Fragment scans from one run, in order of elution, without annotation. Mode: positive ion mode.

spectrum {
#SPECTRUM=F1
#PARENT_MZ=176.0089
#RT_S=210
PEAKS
74.957,3
77.991,5
78.052,8
85.931,2
86.005,9
86.995,8
95.009,100
96.002,5
104.014,45
109.991,6
112.025,4
116.007,55
119.920,4
125.012,9
146.007,19
152.987,3
}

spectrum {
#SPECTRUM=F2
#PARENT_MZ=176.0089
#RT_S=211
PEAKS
76.998,5
77.991,7
81.015,3
83.988,3
85.877,7
86.004,65
86.992,7
94.989,16
95.009,100
95.998,30
97.998,8
104.014,92
105.015,8
107.988,8
116.006,26
117.998,5
120.964,5
125.009,14
134.006,4
137.001,6
146.009,15
152.951,4
}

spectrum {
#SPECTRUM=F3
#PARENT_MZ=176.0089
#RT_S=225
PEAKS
72.079,13
77.992,11
79.021,7
85.983,18
86.005,75
86.986,9
95.010,93
95.999,38
97.004,12
101.049,7
104.015,100
105.014,9
106.998,27
107.021,11
116.006,31
116.150,16
117.003,7
118.948,5
146.007,28
}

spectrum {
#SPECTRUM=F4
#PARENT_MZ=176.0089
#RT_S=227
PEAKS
72.992,4
77.994,2
85.924,4
86.003,13
86.993,8
95.010,100
96.001,23
99.000,3
104.015,31
105.942,4
116.006,12
117.002,3
118.994,2
125.011,10
138.977,3
146.007,6
150.973,2
}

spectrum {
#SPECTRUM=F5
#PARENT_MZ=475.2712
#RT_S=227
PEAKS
177.020,9
189.057,5
193.087,8
195.033,4
203.072,5
205.049,39
206.053,4
219.064,12
231.062,5
231.105,4
247.098,50
248.102,8
249.077,7
273.117,10
289.109,17
291.123,71
292.124,9
333.135,100
334.142,11
351.146,96
352.147,15
405.195,4
}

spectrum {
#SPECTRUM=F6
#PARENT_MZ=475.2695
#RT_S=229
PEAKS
151.038,4
177.015,5
193.085,8
205.050,60
206.053,6
219.065,10
231.066,7
231.103,5
247.098,70
248.102,10
249.077,10
249.112,7
273.112,9
289.110,15
291.124,86
292.128,13
333.136,100
334.137,13
345.179,6
351.147,97
352.148,16
407.208,4
}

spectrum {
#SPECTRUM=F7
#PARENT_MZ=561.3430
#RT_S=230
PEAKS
205.047,9
219.067,16
231.067,10
233.082,43
234.093,8
247.097,20
249.075,6
273.112,7
275.128,100
276.128,11
289.110,10
290.146,5
291.125,19
292.124,6
315.127,9
317.140,40
318.149,5
333.139,31
335.154,65
351.144,40
352.130,7
475.276,28
}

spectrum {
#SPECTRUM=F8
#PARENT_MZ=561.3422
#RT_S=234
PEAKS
177.018,6
195.025,4
219.068,8
220.070,3
233.081,40
234.087,6
237.076,6
275.008,4
275.129,100
276.131,20
313.278,8
317.094,3
317.141,65
318.142,9
324.155,3
335.151,85
336.159,10
351.148,3
457.267,3
}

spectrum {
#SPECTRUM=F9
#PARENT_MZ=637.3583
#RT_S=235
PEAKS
95.084,55
97.064,30
123.115,63
133.103,29
135.120,46
137.133,28
199.111,35
241.122,32
243.101,47
325.179,40
343.190,60
357.205,47
371.189,29
383.184,30
395.256,61
411.252,41
421.236,38
429.264,39
439.245,55
471.276,69
489.285,100
490.294,34
}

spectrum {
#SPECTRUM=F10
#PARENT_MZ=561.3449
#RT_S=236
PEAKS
111.112,4
135.119,5
220.113,4
231.066,10
233.081,36
234.081,7
247.096,10
275.127,82
276.132,27
289.142,5
291.126,7
317.137,43
333.131,8
335.151,100
336.152,9
351.145,18
352.154,4
377.197,5
434.271,5
475.267,8
501.237,6
542.226,6
}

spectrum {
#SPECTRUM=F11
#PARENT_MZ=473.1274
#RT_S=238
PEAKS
95.053,6
105.037,6
119.086,6
205.051,6
217.049,9
229.049,7
247.057,6
247.091,6
262.093,6
285.041,10
316.080,7
323.051,7
349.144,11
367.150,24
379.115,18
385.274,6
409.169,21
417.068,9
419.080,14
423.183,6
441.193,15
473.125,100
}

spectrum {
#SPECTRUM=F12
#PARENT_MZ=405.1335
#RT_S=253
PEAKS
191.036,4
233.079,7
235.096,3
247.100,6
275.092,8
289.145,5
303.162,11
331.154,5
336.064,9
345.208,8
349.165,17
351.089,20
361.072,7
363.090,9
372.106,6
375.086,8
376.095,8
387.127,5
387.219,4
390.117,12
391.125,4
405.135,100
}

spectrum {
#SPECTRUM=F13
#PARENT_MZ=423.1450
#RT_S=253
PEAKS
309.035,4
330.173,3
342.077,3
350.089,3
351.050,6
354.077,7
359.092,3
363.132,5
365.095,4
366.078,7
369.095,17
370.096,3
375.091,3
377.112,2
390.110,4
393.102,5
395.113,5
405.132,3
408.083,3
408.122,8
409.122,4
423.147,100
}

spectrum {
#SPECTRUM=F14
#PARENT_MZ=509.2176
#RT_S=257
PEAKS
93.069,7
109.101,4
121.104,5
135.121,5
221.081,8
231.110,5
259.125,5
263.109,7
320.061,6
321.197,6
335.098,6
353.069,8
363.092,15
377.099,4
381.099,9
382.116,6
393.122,4
435.146,15
453.160,100
454.158,11
491.323,7
509.222,60
}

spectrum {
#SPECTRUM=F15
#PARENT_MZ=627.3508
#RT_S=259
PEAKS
237.073,1
249.075,1
261.075,1
308.084,1
317.138,2
321.097,6
363.142,1
385.199,5
386.207,1
427.211,1
435.174,1
445.227,2
446.228,1
451.283,1
453.272,2
454.271,1
495.276,5
496.282,1
513.287,21
514.290,5
559.293,1
627.359,100
}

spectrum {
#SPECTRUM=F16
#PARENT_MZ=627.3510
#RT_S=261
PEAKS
277.133,3
293.059,3
308.087,3
317.141,2
321.100,4
325.074,2
329.179,2
375.159,3
376.163,2
383.225,3
385.205,5
401.153,2
445.230,6
451.288,2
453.270,5
487.216,2
496.282,3
513.291,17
514.301,6
569.218,2
617.632,2
627.359,100
}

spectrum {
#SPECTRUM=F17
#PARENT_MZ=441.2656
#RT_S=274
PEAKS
177.020,18
177.059,3
191.074,3
195.030,17
219.067,16
220.072,2
233.082,64
234.086,11
237.078,7
275.130,100
276.134,13
317.141,94
318.145,13
}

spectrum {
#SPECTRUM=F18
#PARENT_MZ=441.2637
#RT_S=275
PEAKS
109.104,3
177.020,21
191.072,5
195.031,24
198.786,3
204.894,3
219.068,17
220.067,3
233.036,3
233.080,56
234.088,7
237.078,13
251.095,2
258.120,2
261.118,2
275.084,3
275.129,94
276.093,3
276.137,6
317.142,100
318.146,13
404.207,2
}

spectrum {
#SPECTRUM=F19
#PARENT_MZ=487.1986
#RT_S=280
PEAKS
85.031,7
153.020,23
154.022,3
184.059,3
213.054,4
225.056,5
253.054,6
311.059,4
322.082,3
323.056,3
339.080,3
353.096,4
365.107,4
367.086,11
381.093,3
399.111,4
414.133,3
423.145,100
424.152,19
455.172,51
456.179,13
456.224,3
}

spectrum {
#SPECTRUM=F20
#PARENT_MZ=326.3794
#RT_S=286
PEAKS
107.047,5
116.970,4
165.002,4
210.876,5
243.900,5
254.987,10
286.318,6
326.379,100
}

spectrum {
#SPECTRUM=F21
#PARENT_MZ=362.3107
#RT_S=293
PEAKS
74.067,2
79.021,12
81.015,5
88.075,3
102.092,4
114.128,6
140.949,3
152.955,2
153.964,6
162.940,2
191.865,3
234.881,3
252.876,3
280.869,2
284.227,3
284.296,100
285.296,5
298.855,6
298.887,15
335.186,4
355.148,2
}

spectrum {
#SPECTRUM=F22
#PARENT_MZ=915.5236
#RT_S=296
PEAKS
231.068,24
263.092,10
273.114,88
274.116,16
275.128,46
315.126,100
316.126,14
317.138,40
327.161,39
329.181,15
333.135,39
335.151,31
369.172,38
375.177,13
387.180,23
389.204,11
663.320,25
705.341,41
706.340,18
723.345,65
724.347,18
779.403,26
}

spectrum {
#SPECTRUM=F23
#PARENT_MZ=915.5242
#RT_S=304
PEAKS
231.063,24
273.112,100
274.115,24
275.129,61
276.130,13
315.122,86
316.134,22
317.139,58
327.158,64
329.172,12
333.133,43
335.154,31
357.166,21
369.172,30
389.197,22
663.314,21
687.293,12
705.325,73
706.341,23
723.339,67
724.350,28
779.397,33
}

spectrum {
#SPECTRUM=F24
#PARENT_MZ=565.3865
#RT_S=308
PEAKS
99.083,4
125.138,4
147.114,4
191.111,4
201.125,24
205.120,8
258.197,4
271.168,19
281.290,4
282.277,7
282.319,4
285.187,3
285.270,3
286.191,12
301.176,8
310.310,5
313.117,4
381.355,3
383.256,21
407.188,3
497.239,4
565.386,100
}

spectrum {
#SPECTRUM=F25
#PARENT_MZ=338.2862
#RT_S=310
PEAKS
74.060,6
102.086,3
105.046,4
134.096,100
135.098,5
195.128,3
222.083,5
237.147,3
256.226,4
256.264,4
266.201,3
267.195,11
270.112,3
280.089,3
282.217,3
294.108,6
298.311,78
322.114,9
322.256,4
323.102,5
333.160,4
338.284,64
}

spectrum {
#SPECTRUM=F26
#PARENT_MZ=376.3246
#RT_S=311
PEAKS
79.020,72
80.027,9
298.311,100
299.312,16
}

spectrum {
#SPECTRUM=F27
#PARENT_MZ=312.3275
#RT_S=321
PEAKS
79.053,5
102.090,4
114.090,6
136.922,8
174.068,5
312.327,100
}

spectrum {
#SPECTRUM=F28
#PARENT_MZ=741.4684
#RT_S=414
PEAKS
147.117,6
251.043,6
307.111,3
327.081,20
328.077,2
383.143,32
384.141,7
439.205,48
440.207,12
441.207,4
495.269,86
496.276,18
551.331,56
552.333,15
607.398,53
608.396,18
609.395,2
663.371,3
663.457,100
664.464,37
665.466,7
685.435,2
}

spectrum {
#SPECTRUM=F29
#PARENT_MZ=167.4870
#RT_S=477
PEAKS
81.993,14
87.023,12
90.995,12
91.985,13
92.988,28
100.002,100
100.987,13
101.004,19
101.998,48
108.015,50
109.004,37
110.991,10
111.004,14
117.020,11
120.979,23
121.995,13
138.018,14
138.985,20
139.920,14
151.998,16
153.962,22
157.946,18
}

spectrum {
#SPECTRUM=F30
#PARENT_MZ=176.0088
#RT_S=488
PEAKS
76.997,8
82.903,3
85.920,3
86.002,40
86.989,8
87.996,3
95.009,100
96.008,5
97.002,9
97.997,4
102.950,5
104.013,56
106.996,3
116.005,28
116.126,2
116.996,4
118.004,2
120.961,3
125.010,12
138.972,3
146.005,3
152.986,2
}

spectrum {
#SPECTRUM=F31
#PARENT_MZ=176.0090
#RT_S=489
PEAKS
76.994,8
86.003,38
86.991,18
88.102,2
91.953,3
95.007,100
95.996,7
99.002,3
104.014,23
105.018,5
106.997,5
108.009,3
109.990,4
116.004,30
116.994,4
120.958,2
121.064,3
125.010,6
126.003,4
138.974,2
146.007,11
}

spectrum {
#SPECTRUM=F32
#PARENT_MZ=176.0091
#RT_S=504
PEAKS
76.998,3
77.990,7
86.003,25
86.023,6
86.989,12
88.991,4
94.961,2
95.009,100
96.000,20
97.005,6
100.984,3
104.015,49
107.002,9
116.006,31
116.090,7
125.011,12
}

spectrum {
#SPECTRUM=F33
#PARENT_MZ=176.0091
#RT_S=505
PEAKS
76.998,5
80.015,4
85.983,3
86.004,12
90.931,3
91.024,6
95.009,100
95.998,3
100.003,4
102.956,7
104.014,28
107.987,3
108.011,5
116.006,37
116.995,4
125.009,9
126.010,4
146.006,5
}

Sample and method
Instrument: Maxis II HD Bruker q-TOF
Material: 2-(2,4-dihydroxyphenyl)-3,5,7-trihydroxychromen-4-one
Run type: standard
Study: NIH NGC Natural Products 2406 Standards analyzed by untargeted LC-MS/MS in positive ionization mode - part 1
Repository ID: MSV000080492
